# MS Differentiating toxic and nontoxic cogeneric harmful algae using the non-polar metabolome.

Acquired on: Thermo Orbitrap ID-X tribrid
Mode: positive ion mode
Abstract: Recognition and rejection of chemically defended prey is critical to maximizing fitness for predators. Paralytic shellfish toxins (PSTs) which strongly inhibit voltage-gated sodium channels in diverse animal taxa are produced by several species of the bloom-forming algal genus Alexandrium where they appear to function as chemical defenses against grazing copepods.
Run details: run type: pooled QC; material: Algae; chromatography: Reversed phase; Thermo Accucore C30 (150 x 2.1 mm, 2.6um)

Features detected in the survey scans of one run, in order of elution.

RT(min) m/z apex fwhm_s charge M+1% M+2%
0.78 321.131 5.8e5 3 - - -
0.78 495.278 5.6e5 2 - - -
0.79 710.453 4.2e6 3 1 38 6
0.79 453.845 2.9e6 3 - - -
0.79 385.243 1.9e6 3 - - -
0.79 332.129 1.9e6 3 1 14 -
0.79 423.199 1.9e6 3 - - -
0.79 379.173 1.9e6 2 - - -
0.79 372.259 1.4e6 3 - - -
0.79 328.233 9.2e5 3 - - -
0.79 416.285 8.8e5 4 - - -
0.79 340.259 8.8e5 3 - - -
0.79 467.225 8.2e5 3 - - -
0.79 319.173 7.9e5 3 - - -
0.79 329.134 7.7e5 5 - - -
0.79 270.191 7.0e5 2 - - -
0.79 408.270 5.6e5 2 - - -
0.80 297.191 3.9e6 3 1 13 -
0.80 290.160 3.8e6 3 1 16 -
0.80 227.175 3.1e6 3 1 19 -
0.80 216.123 2.2e6 3 - - -
0.80 386.275 1.9e6 3 1 28 -
0.80 253.165 1.3e6 3 - - -
0.80 342.249 1.3e6 3 - - -
0.80 430.301 1.2e6 3 - - -
0.80 696.538 1.2e6 4 1 40 -
0.80 724.570 1.2e6 3 1 32 -
0.80 905.680 1.2e6 3 1 34 -
0.80 498.401 8.3e5 2 - - -
0.80 173.448 7.9e5 4 - - -
0.80 287.149 6.6e5 4 - - -
0.81 304.175 1.6e6 6 - - -
0.81 230.139 1.3e6 3 - - -
0.81 260.149 1.2e6 4 - - -
0.81 213.112 1.1e6 3 - - -
0.81 195.102 7.5e5 4 - - -
0.81 242.139 6.4e5 3 - - -
0.82 300.181 3.3e6 5 1 20 -
0.82 332.170 3.2e6 4 1 18 -
0.82 346.186 2.3e6 5 1 17 -
0.82 227.128 2.1e6 3 - - -
0.82 255.123 1.9e6 4 - - -
0.82 269.138 1.6e6 4 1 25 -
0.82 299.149 1.4e6 6 - - -
0.82 244.154 1.3e6 4 - - -
0.82 286.165 1.2e6 5 - - -
0.82 191.107 1.0e6 3 - - -
0.82 344.170 9.9e5 5 - - -
0.82 297.133 7.1e5 5 - - -
0.82 169.086 6.3e5 8 - - -
0.82 288.144 6.2e5 4 - - -
0.82 225.112 5.8e5 5 - - -
0.83 316.212 3.2e6 7 - - -
0.83 272.149 2.5e6 4 - - -
0.83 314.196 2.3e6 5 1 18 -
0.83 288.181 2.2e6 6 1 14 -
0.83 272.186 2.0e6 4 1 17 -
0.83 390.212 1.9e6 6 - - -
0.83 402.212 1.8e6 7 - - -
0.83 239.128 1.6e6 4 - - -
0.83 302.160 1.5e6 4 - - -
0.83 348.202 1.4e6 7 - - -
0.83 314.160 1.2e6 5 - - -
0.83 209.117 1.2e6 4 - - -
0.83 374.181 9.8e5 6 - - -
0.83 444.223 9.6e5 6 - - -
0.83 420.223 9.4e5 4 - - -
0.83 265.144 9.3e5 5 - - -
0.83 418.207 8.8e5 7 - - -
0.83 251.128 8.2e5 5 - - -
0.83 336.202 7.6e5 4 - - -
0.83 430.207 7.3e5 6 - - -
0.83 237.112 7.2e5 3 - - -
0.83 221.117 6.5e5 5 - - -
0.83 253.063 5.8e5 8 - - -
0.84 374.217 3.6e6 7 - - -
0.84 360.202 3.3e6 8 1 17 -
0.84 404.228 2.6e6 6 1 21 -
0.84 205.122 2.2e6 4 - - -
0.84 223.133 1.9e6 4 - - -
0.84 315.180 1.5e6 4 1 20 34
0.84 388.197 1.4e6 5 - - -
0.84 290.196 9.0e5 4 - - -
0.84 193.122 7.7e5 4 - - -
0.84 311.149 7.5e5 6 - - -
0.84 355.175 6.9e5 6 - - -
0.84 304.212 6.8e5 9 - - -
0.84 326.196 6.6e5 4 - - -
0.84 328.175 6.6e5 7 - - -
0.84 177.127 6.4e5 5 - - -
0.84 359.206 6.2e5 4 - - -
0.84 384.202 6.0e5 6 - - -
0.84 400.197 5.8e5 5 - - -
0.84 378.212 5.6e5 9 - - -
0.85 360.238 4.6e6 8 1 17 -
0.85 332.207 4.6e6 5 1 17 -
0.85 376.233 4.3e6 5 1 20 -
0.85 286.201 3.8e6 4 1 16 -
0.85 241.143 3.7e6 3 1 10 -
0.85 344.207 3.6e6 7 1 18 -
0.85 258.170 2.8e6 4 1 12 -
0.85 330.191 2.7e6 6 1 20 -
0.85 416.228 1.9e6 7 - - -
0.85 283.154 1.8e6 7 - - -
0.85 372.202 1.7e6 7 1 26 -
0.85 358.186 1.6e6 6 1 19 -
0.85 257.138 1.3e6 4 - - -
0.85 432.223 1.2e6 6 1 23 -
0.85 342.191 1.2e6 6 - - -
0.85 334.186 1.2e6 7 1 20 -
0.85 271.154 1.2e6 4 - - -
0.85 406.244 1.1e6 9 - - -
0.85 313.165 1.1e6 6 - - -
0.85 281.138 1.1e6 5 - - -
0.85 325.165 1.0e6 6 - - -
0.85 392.228 1.0e6 7 - - -
0.85 414.212 7.8e5 7 - - -
0.85 357.191 7.5e5 6 - - -
0.85 462.233 7.4e5 6 - - -
0.85 256.154 7.3e5 5 - - -
0.85 502.265 7.1e5 8 - - -
0.85 211.133 6.8e5 6 - - -
0.85 267.123 6.7e5 6 - - -
0.85 183.102 6.2e5 6 - - -
0.85 284.160 6.1e5 2 - - -
0.85 235.133 5.9e5 5 - - -
0.85 207.076 5.8e5 2 - - -
0.85 386.217 2.2e6 6 1 28 -
0.85 362.217 1.9e6 8 - - -
0.85 446.238 1.7e6 8 1 22 -
0.85 237.149 1.3e6 7 - - -
0.85 376.197 1.3e6 7 1 22 -
0.85 301.165 1.2e6 4 - - -
0.85 219.138 1.1e6 5 - - -
0.85 311.185 1.1e6 7 - - -
0.85 356.207 1.0e6 7 - - -
0.85 490.265 9.3e5 10 - - -
0.85 339.180 7.8e5 8 - - -
0.85 284.186 7.0e5 4 - - -
0.85 343.175 7.0e5 7 - - -
0.85 476.249 6.7e5 7 - - -
0.85 239.103 6.5e5 3 - - -
0.85 229.143 6.1e5 3 - - -
0.85 197.117 6.0e5 6 - - -
0.85 309.170 5.8e5 10 - - -
0.85 369.191 5.5e5 6 - - -
0.85 246.170 5.5e5 4 - - -
0.85 398.217 5.4e5 10 - - -
0.86 358.222 3.1e6 8 1 21 -
0.86 300.217 2.8e6 4 1 15 -
0.86 255.159 2.7e6 4 1 19 -
0.86 316.175 2.7e6 6 - - -
0.86 400.233 1.8e6 10 1 21 -
0.86 327.180 1.3e6 6 - - -
0.86 460.254 1.3e6 8 1 26 -
0.86 253.143 1.2e6 6 - - -
0.86 334.222 1.2e6 6 - - -
0.86 341.196 1.2e6 9 - - -
0.86 320.207 1.1e6 5 - - -
0.86 370.222 1.1e6 8 - - -
0.86 472.254 1.1e6 9 1 27 -
0.86 488.249 7.8e5 8 - - -
0.86 371.206 6.9e5 6 - - -
0.86 387.166 6.8e5 4 - - -
0.86 375.221 6.0e5 7 - - -
0.86 279.159 5.7e5 9 - - -
0.87 402.249 3.2e6 11 1 23 -
0.87 348.238 1.5e6 5 1 20 -
0.87 560.343 1.4e6 6 1 38 -
0.87 420.259 1.4e6 11 1 23 -
0.87 434.275 1.0e6 12 - - -
0.87 458.238 7.9e5 9 - - -
0.87 450.270 6.9e5 7 - - -
0.87 295.154 6.1e5 7 - - -
0.88 388.233 4.0e6 8 1 21 -
0.88 418.244 2.9e6 8 1 23 -
0.88 430.244 2.2e6 9 1 37 -
0.88 458.275 1.9e6 12 - - -
0.88 474.270 1.7e6 10 1 28 -
0.88 448.254 1.4e6 12 1 20 -
0.88 462.270 1.4e6 10 1 25 -
0.88 504.280 1.3e6 9 - - -
0.88 434.238 1.2e6 7 - - -
0.88 281.175 9.4e5 8 - - -
0.88 428.228 9.0e5 8 - - -
0.88 213.149 8.9e5 4 - - -
0.88 456.259 8.6e5 11 - - -
0.88 530.296 7.8e5 10 - - -
0.88 412.233 7.5e5 8 - - -
0.88 478.301 7.2e5 12 - - -
0.88 195.138 7.1e5 6 - - -
0.88 323.185 7.1e5 10 - - -
0.88 574.322 6.9e5 13 - - -
0.88 546.291 6.4e5 12 - - -
0.88 181.122 6.2e5 9 - - -
0.89 416.264 3.1e6 9 1 27 -
0.89 344.243 2.9e6 8 1 21 -
0.89 372.238 2.8e6 9 1 23 -
0.89 446.275 2.8e6 8 1 30 -
0.89 386.254 2.4e6 12 - - -
0.89 392.264 2.1e6 5 1 24 -
0.89 328.212 2.1e6 7 - - -
0.89 444.259 2.0e6 11 1 24 -
0.89 414.249 1.8e6 12 1 20 -
0.89 299.185 1.7e6 5 - - -
0.89 418.280 1.5e6 17 - - -
0.89 490.301 1.4e6 14 1 30 -
0.89 364.233 1.4e6 8 1 20 -
0.89 442.280 1.3e6 14 1 29 -
0.89 267.159 1.2e6 7 - - -
0.89 518.296 1.0e6 13 - - -
0.89 384.238 1.0e6 9 - - -
0.89 442.244 8.5e5 10 - - -
0.89 398.254 8.3e5 13 - - -
0.89 251.164 8.2e5 7 - - -
0.89 534.327 7.9e5 14 1 39 -
0.89 470.275 7.7e5 12 - - -
0.89 233.154 7.5e5 4 - - -
0.89 389.273 7.3e5 9 - - -
0.89 351.180 6.7e5 4 - - -
0.89 362.254 6.6e5 10 - - -
0.89 492.280 6.4e5 12 - - -
0.89 406.280 6.3e5 19 - - -
0.89 293.174 5.9e5 8 - - -
0.89 243.159 5.9e5 4 - - -
0.89 312.217 5.7e5 4 - - -
0.90 314.233 3.5e6 4 1 18 -
0.90 269.175 2.9e6 4 1 15 -
0.90 171.149 2.7e6 3 - - -
0.90 370.259 1.9e6 6 1 14 -
0.90 342.227 1.7e6 8 1 21 -
0.90 486.270 1.0e6 10 - - -
0.90 516.280 8.2e5 10 1 43 -
0.90 313.201 7.1e5 9 - - -
0.90 343.211 7.0e5 7 - - -
0.91 330.227 4.4e6 5 1 18 -
0.91 303.200 7.4e5 9 - - -
0.91 345.272 6.1e5 3 - - -
0.92 297.170 1.3e6 8 - - -
0.92 285.170 1.1e6 8 - - -
0.92 355.212 6.7e5 11 - - -
0.92 346.259 6.3e5 10 - - -
0.93 356.243 1.1e6 9 - - -
0.93 514.301 9.8e5 10 1 33 -
0.93 209.154 9.4e5 5 - - -
0.93 500.285 8.9e5 13 1 42 -
0.93 227.164 8.2e5 4 - - -
0.93 332.243 8.1e5 9 - - -
0.93 272.222 6.0e5 4 - - -
0.93 387.257 5.8e5 11 - - -
0.94 460.290 3.5e6 8 1 27 -
0.94 404.264 3.3e6 10 1 22 -
0.94 432.259 3.1e6 10 1 23 -
0.94 388.269 2.6e6 13 - - -
0.94 432.296 2.5e6 9 1 25 -
0.94 372.274 2.5e6 12 1 24 -
0.94 402.285 1.8e6 19 - - -
0.94 488.285 1.8e6 11 - - -
0.94 474.306 1.7e6 16 - - -
0.94 476.285 1.5e6 13 - - -
0.94 472.290 1.5e6 13 - - -
0.94 271.190 1.4e6 4 - - -
0.94 532.312 1.2e6 12 - - -
0.94 253.180 8.8e5 9 - - -
0.94 544.312 8.2e5 13 1 35 -
0.94 560.306 7.6e5 11 - - -
0.94 426.285 7.0e5 10 - - -
0.94 288.217 7.0e5 6 - - -
0.94 440.301 6.0e5 16 - - -
0.94 440.264 5.9e5 10 - - -
0.94 464.285 5.8e5 16 - - -
0.94 506.361 5.4e5 3 - - -
0.95 316.248 2.8e6 4 1 17 -
0.95 400.269 2.2e6 10 1 24 -
0.95 428.301 1.6e6 14 - - -
0.95 428.264 1.5e6 12 1 24 -
0.95 486.306 1.4e6 13 1 26 -
0.95 458.311 1.4e6 16 1 35 -
0.95 462.306 1.3e6 10 1 23 -
0.95 546.327 1.0e6 14 1 29 -
0.95 398.290 9.4e5 13 - - -
0.95 506.296 8.3e5 12 - - -
0.95 360.274 7.2e5 9 - - -
0.95 498.306 7.2e5 12 - - -
0.95 327.217 6.8e5 10 - - -
0.95 520.312 6.7e5 18 - - -
0.95 490.337 6.7e5 21 - - -
0.95 302.233 6.7e5 4 - - -
0.95 548.343 6.3e5 17 - - -
0.95 476.322 5.9e5 14 - - -
0.95 562.322 5.8e5 14 1 43 -
0.95 380.228 5.6e5 4 - - -
0.95 257.175 5.5e5 5 - - -
0.95 369.227 5.4e5 9 - - -
0.96 548.307 3.3e6 3 1 28 -
0.96 430.280 2.7e6 12 1 25 -
0.96 408.259 1.9e6 4 - - -
0.96 358.259 1.8e6 13 - - -
0.96 283.190 1.6e6 7 1 17 -
0.96 516.317 1.4e6 13 1 37 -
0.96 730.531 1.3e6 3 1 35 -
0.96 862.610 1.2e6 4 1 41 -
0.96 906.636 9.4e5 3 1 37 -
0.96 528.317 8.5e5 13 1 25 -
0.96 558.327 7.7e5 10 - - -
0.96 484.290 7.6e5 11 - - -
0.96 265.180 7.4e5 7 - - -
0.96 686.505 7.4e5 4 - - -
0.96 412.269 7.2e5 13 - - -
0.96 542.332 7.0e5 14 - - -
0.96 376.269 6.0e5 13 - - -
0.97 576.338 3.1e6 4 1 34 -
0.97 328.248 2.4e6 6 1 18 -
0.97 416.301 1.7e6 16 - - -
0.97 502.301 1.4e6 13 - - -
0.97 818.584 1.4e6 4 1 40 -
0.97 774.557 1.2e6 4 1 46 -
0.97 553.262 9.6e5 4 - - -
0.97 390.285 8.7e5 9 - - -
0.97 295.190 7.3e5 11 - - -
0.97 339.217 6.6e5 9 - - -
0.97 572.343 6.5e5 14 - - -
0.97 531.280 6.4e5 3 - - -
0.97 590.353 5.4e5 20 - - -
0.97 502.337 1.4e6 17 - - -
0.97 309.206 6.0e5 9 - - -
0.98 286.238 1.9e6 3 1 17 -
0.98 414.285 1.5e6 18 1 27 -
0.98 544.348 8.6e5 19 1 46 -
0.98 685.444 8.2e5 4 1 53 -
0.98 329.196 6.1e5 12 - - -
0.99 588.374 3.0e6 4 1 37 -
0.99 448.290 2.0e6 6 1 20 -
0.99 241.180 1.7e6 3 - - -
0.99 223.169 1.6e6 4 1 19 -
0.99 500.322 1.2e6 15 1 30 -
0.99 504.317 1.2e6 15 - - -
0.99 384.274 1.1e6 13 - - -
0.99 573.411 1.0e6 4 1 51 -
0.99 558.364 8.6e5 22 - - -
0.99 325.201 8.3e5 14 - - -
0.99 588.338 7.6e5 12 - - -
0.99 550.335 7.6e5 3 - - -
0.99 228.196 6.2e5 4 - - -
0.99 506.332 6.1e5 13 - - -
0.99 586.359 5.9e5 14 - - -
0.99 604.369 5.3e5 18 - - -
1.00 444.296 2.1e6 14 1 33 -
1.00 530.332 1.2e6 17 - - -
1.00 456.296 9.8e5 15 - - -
1.00 470.311 9.8e5 17 - - -
1.00 516.353 7.6e5 23 - - -
1.00 562.359 5.9e5 17 - - -
1.00 556.348 5.5e5 14 - - -
1.00 503.341 5.4e5 9 - - -
1.00 524.322 5.4e5 3 - - -
1.01 343.188 9.4e5 3 - - -
1.02 342.264 2.8e6 7 1 19 -
1.02 297.206 1.7e6 7 1 17 -
1.02 199.181 9.1e5 3 - - -
1.02 235.169 5.6e5 9 - - -
1.03 386.290 2.8e6 6 1 20 -
1.03 390.249 2.7e6 6 1 19 -
1.03 341.232 1.0e6 5 1 22 -
1.03 578.369 7.2e5 10 - - -
1.04 362.217 2.3e6 5 1 17 -
1.05 649.467 8.7e5 3 - - -
1.06 300.253 1.9e6 4 - - -
1.06 255.195 1.7e6 3 1 14 -
1.06 237.185 1.4e6 4 1 14 -
1.06 518.332 1.3e6 15 - - -
1.06 412.306 8.4e5 22 1 25 -
1.06 546.364 8.3e5 10 - - -
1.06 311.222 7.6e5 13 - - -
1.06 460.327 7.1e5 22 1 32 -
1.06 532.348 6.8e5 27 1 31 -
1.06 594.364 6.5e5 8 1 40 -
1.06 498.343 5.8e5 20 - - -
1.07 402.321 8.2e5 10 1 26 -
1.07 574.359 7.8e5 19 - - -
1.07 383.243 6.7e5 12 - - -
1.07 560.379 5.8e5 33 - - -
1.08 446.311 2.2e6 8 1 26 -
1.08 340.212 9.9e5 4 1 25 -
1.08 488.358 8.2e5 23 1 35 -
1.08 277.143 6.9e5 3 - - -
1.08 351.217 6.7e5 4 - - -
1.09 374.290 9.6e5 7 - - -
1.10 330.264 1.9e6 5 1 23 -
1.10 269.295 1.7e6 3 1 19 -
1.10 356.280 1.3e6 11 1 30 -
1.10 442.316 1.0e6 22 - - -
1.10 514.337 8.7e5 17 1 33 -
1.10 456.332 8.1e5 30 - - -
1.10 285.206 6.7e5 4 - - -
1.10 544.384 6.2e5 33 1 33 -
1.11 488.322 1.8e6 15 1 25 -
1.11 514.358 1.7e6 3 1 26 -
1.11 558.385 1.6e6 3 1 26 -
1.11 602.411 1.1e6 3 1 34 -
